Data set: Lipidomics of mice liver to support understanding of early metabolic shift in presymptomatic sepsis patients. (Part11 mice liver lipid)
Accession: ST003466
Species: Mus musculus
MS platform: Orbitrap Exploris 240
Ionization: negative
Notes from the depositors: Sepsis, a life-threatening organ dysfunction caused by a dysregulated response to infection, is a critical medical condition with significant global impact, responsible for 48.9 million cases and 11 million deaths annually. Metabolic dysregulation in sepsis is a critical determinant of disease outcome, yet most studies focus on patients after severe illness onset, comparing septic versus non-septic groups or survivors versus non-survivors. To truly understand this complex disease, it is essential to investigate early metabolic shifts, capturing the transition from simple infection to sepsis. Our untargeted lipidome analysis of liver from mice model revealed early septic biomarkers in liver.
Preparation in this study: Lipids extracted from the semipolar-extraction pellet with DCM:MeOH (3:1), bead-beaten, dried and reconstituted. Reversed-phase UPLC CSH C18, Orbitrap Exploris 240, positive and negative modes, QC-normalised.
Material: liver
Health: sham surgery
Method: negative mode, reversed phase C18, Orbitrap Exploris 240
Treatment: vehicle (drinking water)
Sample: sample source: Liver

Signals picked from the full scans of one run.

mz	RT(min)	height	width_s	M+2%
205.840	3.07	1.3e5	5	-
207.837	3.07	1.3e5	4	-
299.002	3.08	3.4e5	5	-
219.845	3.08	3.1e5	5	-
341.049	3.08	2.6e5	4	-
221.842	3.08	1.9e5	9	-
207.976	3.08	1.1e5	45	-
252.997	3.08	1.1e5	5	-
255.822	3.08	9.9e4	5	-
204.974	3.08	9.4e4	5	-
271.007	3.08	9.3e4	9	-
215.868	3.08	9.2e4	9	-
254.957	3.08	9.1e4	4	-
257.819	3.08	8.8e4	5	-
494.244	3.09	1.7e5	5	-
346.018	3.09	1.5e5	6	-
228.960	3.09	1.5e5	11	-
541.147	3.11	1.6e5	3	-
545.271	3.11	1.2e5	3	-
223.028	3.12	4.5e5	5	-
595.101	3.12	3.1e5	3	49
745.119	3.12	2.8e5	3	53
522.136	3.12	2.7e5	3	-
249.978	3.12	2.3e5	5	-
505.172	3.12	2.2e5	3	-
486.159	3.12	2.2e5	3	-
235.926	3.12	1.9e5	5	-
297.047	3.12	1.5e5	4	-
657.158	3.12	1.5e5	5	-
231.932	3.12	1.4e5	16	-
655.069	3.12	1.4e5	3	-
480.170	3.12	1.1e5	3	-
542.260	3.12	1.1e5	5	-
461.116	3.12	9.2e4	4	-
445.275	3.13	5.7e5	5	8
502.223	3.13	4.7e5	4	-
570.211	3.13	2.6e5	5	-
632.181	3.13	2.1e5	5	-
291.200	3.13	2.0e5	5	-
772.453	3.13	1.4e5	3	-
226.966	3.13	9.8e4	20	-
534.182	3.13	9.2e4	3	-
424.911	3.13	8.7e4	20	-
487.322	3.13	8.4e4	5	-
204.957	3.13	8.2e4	15	-
808.573	3.14	5.1e5	3	13
440.889	3.14	4.2e5	44	-
523.252	3.14	4.1e5	6	-
339.200	3.14	4.1e5	5	-
372.901	3.14	3.9e5	39	-
297.153	3.14	3.4e5	5	-
277.184	3.14	2.9e5	4	-
843.489	3.14	2.8e5	3	-
248.900	3.14	2.6e5	6	-
791.583	3.14	2.6e5	3	-
281.249	3.14	2.5e5	4	-
265.148	3.14	2.3e5	4	-
403.306	3.14	2.2e5	3	-
840.488	3.14	2.0e5	3	85
519.186	3.14	1.9e5	5	43
859.459	3.14	1.9e5	4	72
739.567	3.14	1.8e5	4	-
457.297	3.14	1.7e5	5	-
535.181	3.14	1.7e5	3	-
377.273	3.14	1.6e5	12	-
203.087	3.14	1.6e5	5	-
343.995	3.14	1.4e5	7	-
293.179	3.14	1.4e5	4	-
516.186	3.14	1.3e5	5	-
529.184	3.14	1.3e5	5	75
1005.498	3.14	1.2e5	3	-
491.359	3.14	1.2e5	6	-
513.187	3.14	1.2e5	4	-
456.862	3.14	1.2e5	6	-
533.182	3.14	1.1e5	4	-
517.186	3.14	1.1e5	5	-
353.200	3.14	1.0e5	3	-
417.112	3.14	9.4e4	3	-
503.192	3.14	9.2e4	4	-
839.488	3.14	9.1e4	3	-
666.426	3.14	8.7e4	3	-
617.376	3.14	8.2e4	3	-
458.861	3.14	8.1e4	7	-
381.174	3.15	4.5e5	3	-
541.257	3.15	4.2e5	5	-
310.931	3.15	3.1e5	47	-
603.228	3.15	2.1e5	4	-
700.169	3.15	1.8e5	4	-
305.215	3.15	1.6e5	4	-
309.174	3.15	1.5e5	5	-
671.215	3.15	1.4e5	5	-
858.464	3.15	1.3e5	5	-
532.182	3.15	1.2e5	4	-
677.138	3.15	1.2e5	4	-
446.846	3.15	1.1e5	5	-
322.887	3.15	1.1e5	16	-
609.152	3.15	1.0e5	3	-
316.887	3.15	1.0e5	7	-
665.427	3.15	9.7e4	3	-
384.875	3.15	8.9e4	5	-
655.397	3.15	8.0e4	3	-
1073.488	3.15	8.0e4	3	-
859.569	3.15	7.9e4	3	-
415.115	3.15	7.9e4	3	-
255.233	3.16	2.1e5	4	-
671.098	3.16	2.1e5	4	56
857.462	3.16	1.5e5	5	-
406.309	3.16	1.3e5	3	-
443.223	3.16	1.3e5	5	-
759.539	3.16	1.3e5	6	-
378.858	3.16	9.9e4	7	-
373.045	3.17	2.4e5	9	-
522.136	3.18	1.9e5	3	-
517.277	3.18	1.4e5	4	-
410.176	3.18	1.3e5	4	-
545.272	3.18	1.3e5	4	-
346.018	3.19	1.8e5	33	-
541.148	3.19	1.4e5	3	73
757.075	3.20	1.4e5	3	-
684.059	3.23	1.6e5	3	-
676.028	3.23	1.3e5	5	39
657.137	3.23	1.1e5	3	-
647.109	3.24	5.0e5	4	45
611.133	3.24	3.3e5	3	50
700.020	3.24	2.0e5	5	59
674.128	3.24	1.6e5	3	38
252.997	3.24	1.2e5	32	-
584.139	3.24	1.0e5	5	-
703.020	3.24	9.6e4	3	-
607.137	3.25	2.7e5	3	28
203.087	3.25	2.3e5	5	-
201.071	3.25	1.3e5	5	-
625.031	3.25	1.0e5	3	-
607.328	3.25	1.0e5	13	-
709.019	3.25	8.8e4	3	-
697.108	3.25	8.5e4	5	-
308.935	3.25	8.2e4	20	-
649.130	3.26	3.6e5	4	-
598.130	3.26	3.1e5	3	24
623.109	3.26	2.6e5	4	58
683.006	3.26	2.5e5	3	84
668.032	3.26	2.4e5	3	-
701.085	3.26	1.9e5	4	40
720.010	3.26	1.8e5	3	79
719.092	3.26	1.6e5	3	-
664.082	3.26	1.3e5	4	-
658.004	3.26	1.3e5	3	-
730.039	3.26	1.2e5	3	-
203.074	3.26	1.1e5	5	-
494.106	3.26	9.5e4	30	-
695.111	3.26	9.4e4	3	-
232.915	3.26	8.4e4	45	-
365.884	3.26	8.3e4	6	-
618.058	3.26	8.0e4	3	-
212.911	3.26	8.0e4	8	-
736.519	3.27	3.7e5	3	-
693.035	3.27	3.0e5	3	37
738.016	3.27	9.1e4	5	-
727.124	3.28	3.6e5	7	11
341.049	3.28	3.4e5	32	-
861.338	3.28	9.0e4	4	-
736.016	3.29	1.5e5	3	-
734.018	3.29	1.2e5	5	-
744.047	3.29	1.1e5	8	71
205.840	3.30	2.0e5	30	-
207.837	3.30	2.0e5	31	-
215.868	3.30	1.4e5	31	-
502.138	3.30	1.0e5	31	-
217.866	3.30	9.8e4	17	-
229.921	3.30	8.2e4	30	-
261.892	3.30	7.9e4	31	-
219.845	3.31	3.9e5	32	-
299.002	3.31	3.4e5	33	-
221.842	3.31	2.9e5	31	-
204.974	3.31	1.4e5	31	-
257.819	3.32	1.1e5	31	-
255.822	3.32	1.1e5	32	-
271.007	3.32	9.3e4	32	-
228.960	3.33	1.2e5	31	-
254.957	3.33	9.6e4	31	-
492.109	3.36	9.3e4	31	-
621.111	3.41	1.9e5	5	32
839.486	3.41	9.3e4	4	-
744.048	3.43	1.7e5	4	-
737.993	3.45	2.7e5	3	35
734.019	3.45	1.7e5	3	-
736.995	3.45	1.4e5	3	-
756.053	3.45	1.4e5	3	48
650.106	3.45	8.5e4	3	-
746.024	3.46	3.9e5	3	77
611.133	3.46	2.8e5	3	46
647.108	3.46	2.1e5	4	70
674.128	3.46	1.7e5	3	44
711.069	3.46	1.1e5	3	30
567.088	3.46	1.0e5	3	-
741.063	3.52	1.2e5	3	45
681.078	3.57	3.4e5	4	37
700.003	3.58	9.0e4	3	-
691.971	3.58	8.8e4	3	34
621.111	3.61	2.5e5	4	30
882.550	3.67	1.0e5	5	-
843.148	3.71	3.7e5	6	-
854.055	3.71	1.9e5	5	-
1456.242	3.72	5.6e5	5	-
771.146	3.72	4.6e5	5	-
1425.259	3.72	3.7e5	3	-
848.009	3.72	3.1e5	6	-
763.157	3.72	2.8e5	5	75
857.056	3.72	2.5e5	5	-
845.013	3.72	2.4e5	6	-
227.495	3.72	2.4e5	5	-
995.460	3.72	2.3e5	4	-
797.165	3.72	2.3e5	5	-
856.057	3.72	2.1e5	5	-
813.106	3.72	2.0e5	3	-
783.095	3.72	1.9e5	3	-
817.071	3.72	1.7e5	5	-
201.071	3.73	4.5e5	5	-
224.028	3.73	4.4e5	3	-
867.128	3.73	4.3e5	6	-
933.489	3.73	3.7e5	5	-
827.063	3.73	3.5e5	4	-
225.025	3.73	3.5e5	3	-
844.149	3.73	3.4e5	6	-
826.062	3.73	3.2e5	3	-
815.154	3.73	3.1e5	5	-
841.068	3.73	2.7e5	5	-
843.059	3.73	2.5e5	4	-
844.059	3.73	2.3e5	4	-
834.550	3.73	2.1e5	10	-
859.056	3.73	1.9e5	5	-
446.905	3.73	1.6e5	5	-
320.886	3.73	1.6e5	6	-
638.834	3.73	1.6e5	7	-
773.143	3.75	5.4e5	5	42
447.064	3.75	4.2e5	4	-
868.049	3.75	4.0e5	6	102
754.177	3.75	3.5e5	4	-
812.113	3.75	3.1e5	6	-
845.058	3.75	3.1e5	5	-
842.065	3.75	2.5e5	3	-
730.222	3.75	2.2e5	4	-
813.192	3.75	1.9e5	5	-
773.070	3.75	1.5e5	5	-
491.359	3.75	1.5e5	5	-
774.070	3.75	1.3e5	3	-
853.054	3.75	1.3e5	5	-
706.821	3.75	1.1e5	6	-
521.101	3.76	5.6e5	4	-
846.011	3.76	5.5e5	6	-
844.013	3.76	3.0e5	6	-
878.077	3.76	2.4e5	5	-
816.070	3.76	2.1e5	2	-
825.063	3.76	1.9e5	4	-
841.172	3.76	1.7e5	5	-
806.042	3.76	1.6e5	6	-
849.010	3.76	1.3e5	6	-
576.863	3.76	1.3e5	87	-
814.031	3.77	3.1e5	7	-
645.130	3.77	3.0e5	4	-
647.130	3.77	2.2e5	4	-
869.126	3.77	2.2e5	6	-
755.076	3.78	2.1e5	3	-
814.116	3.78	1.4e5	3	-
669.120	3.78	9.5e4	3	-
444.249	3.78	9.4e4	3	-
744.047	3.79	4.0e5	3	72
736.016	3.79	1.6e5	4	-
578.141	3.79	1.4e5	5	-
570.109	3.79	8.9e4	5	-
559.216	3.80	4.2e5	5	-
568.112	3.80	1.0e5	5	-
794.497	3.82	1.5e5	5	-
858.549	3.84	1.0e5	5	-
755.115	3.87	3.6e5	4	49
595.101	3.87	1.8e5	5	45
228.960	3.87	1.1e5	56	-
774.039	3.87	9.1e4	3	-
917.539	3.88	8.2e4	4	-
785.089	3.89	8.2e4	6	-
502.138	3.91	1.0e5	14	-
207.976	3.92	1.1e5	56	-
252.997	3.92	1.1e5	56	-
219.845	3.94	3.4e5	56	-
715.126	3.94	2.0e5	6	40
831.094	3.94	1.3e5	4	61
602.446	3.96	1.4e5	6	-
560.435	3.98	9.2e4	5	-
444.106	4.00	3.6e5	5	91
867.517	4.00	1.7e5	4	21
454.134	4.00	1.1e5	5	55
297.047	4.00	9.6e4	10	-
504.116	4.00	9.0e4	5	-
383.189	4.01	3.2e5	4	-
495.221	4.01	3.0e5	5	-
412.192	4.01	2.6e5	5	-
402.163	4.01	2.4e5	4	25
803.103	4.01	1.8e5	5	71
384.196	4.01	1.6e5	5	-
445.239	4.01	1.4e5	4	-
425.170	4.01	1.3e5	4	-
448.099	4.01	1.1e5	5	-
428.187	4.01	8.1e4	5	-
731.066	4.02	1.7e5	3	50
641.108	4.02	1.3e5	3	40
421.226	4.02	8.8e4	7	-
505.052	4.02	8.8e4	4	45
744.135	4.02	8.4e4	4	36
537.268	4.02	8.2e4	6	-
721.126	4.03	3.3e5	4	79
748.146	4.03	1.3e5	4	47
953.476	4.03	9.2e4	5	-
755.115	4.04	2.8e5	5	51
885.489	4.04	2.3e5	5	-
947.459	4.04	1.4e5	4	-
774.039	4.04	7.9e4	4	82
887.462	4.04	7.9e4	5	-
229.921	4.05	1.1e5	28	-
239.949	4.05	8.1e4	13	-
255.822	4.06	1.2e5	58	-
299.002	4.07	3.1e5	57	-
655.159	4.07	1.1e5	9	45
271.007	4.07	8.1e4	55	-
604.461	4.10	4.7e5	4	10
819.066	4.10	1.7e5	5	-
494.245	4.10	1.1e5	56	-
546.174	4.10	1.1e5	4	68
510.197	4.10	1.1e5	4	59
431.032	4.10	8.9e4	3	-
828.095	4.10	8.2e4	4	52
818.066	4.11	2.0e5	5	-
810.034	4.11	2.0e5	5	38
820.064	4.11	2.0e5	4	31
808.036	4.11	1.6e5	5	-
764.550	4.11	1.6e5	4	-
254.957	4.11	9.2e4	56	-
719.149	4.11	8.7e4	3	-
346.018	4.12	1.5e5	56	-
748.052	4.14	3.0e5	5	95
758.080	4.14	1.7e5	5	61
711.161	4.14	1.3e5	4	46
752.048	4.14	1.2e5	5	-
803.103	4.17	9.2e4	3	67
249.978	4.18	1.5e5	24	-
352.854	4.18	9.6e4	2	-
604.461	4.23	1.3e5	4	-
810.035	4.24	1.2e5	5	52
808.037	4.24	9.7e4	5	-
818.066	4.24	9.6e4	6	81
799.141	4.25	5.1e5	5	48
793.502	4.27	3.3e5	5	13
239.949	4.30	8.9e4	3	-
207.837	4.31	2.1e5	40	-
215.868	4.31	1.5e5	33	-
217.866	4.31	1.1e5	22	-
261.892	4.31	8.5e4	40	-
867.517	4.32	1.7e5	5	22
616.461	4.32	8.2e4	6	-
671.099	4.34	4.2e5	8	53
574.451	4.34	3.5e5	5	-
803.104	4.37	2.2e5	5	54
789.144	4.37	1.1e5	7	-
916.007	4.38	2.7e5	7	49
914.009	4.38	2.1e5	7	-
877.116	4.38	1.4e5	5	62
924.038	4.38	9.2e4	7	88
905.978	4.38	8.7e4	6	61
831.113	4.39	3.5e5	5	56
799.142	4.41	3.8e5	7	54
769.148	4.43	2.4e5	4	38
805.077	4.43	2.2e5	4	53
639.127	4.43	1.5e5	5	37
739.012	4.43	1.4e5	5	44
593.122	4.43	1.3e5	5	36
203.087	4.43	1.2e5	10	-
737.012	4.43	1.1e5	5	-
718.995	4.43	9.6e4	4	-
774.021	4.44	5.7e5	5	84
755.961	4.44	3.9e5	4	46
695.129	4.44	2.7e5	5	42
753.964	4.44	2.6e5	5	-
788.074	4.44	1.6e5	5	87
815.973	4.44	1.5e5	5	44
824.004	4.44	1.4e5	5	73
784.050	4.44	1.4e5	4	45
813.975	4.44	1.2e5	5	-
786.998	4.44	1.2e5	3	91
722.050	4.44	1.1e5	4	72
780.044	4.44	1.1e5	5	45
321.904	4.44	1.1e5	56	-
799.102	4.44	1.0e5	3	-
771.109	4.44	8.5e4	4	-
820.065	4.44	8.4e4	6	-
768.073	4.44	8.4e4	5	-
203.082	4.44	8.3e4	9	-
618.477	4.48	4.1e5	5	-
574.451	4.48	1.7e5	5	-
346.177	4.48	1.1e5	5	-
564.344	4.49	5.2e5	5	8
209.834	4.50	9.0e4	17	-
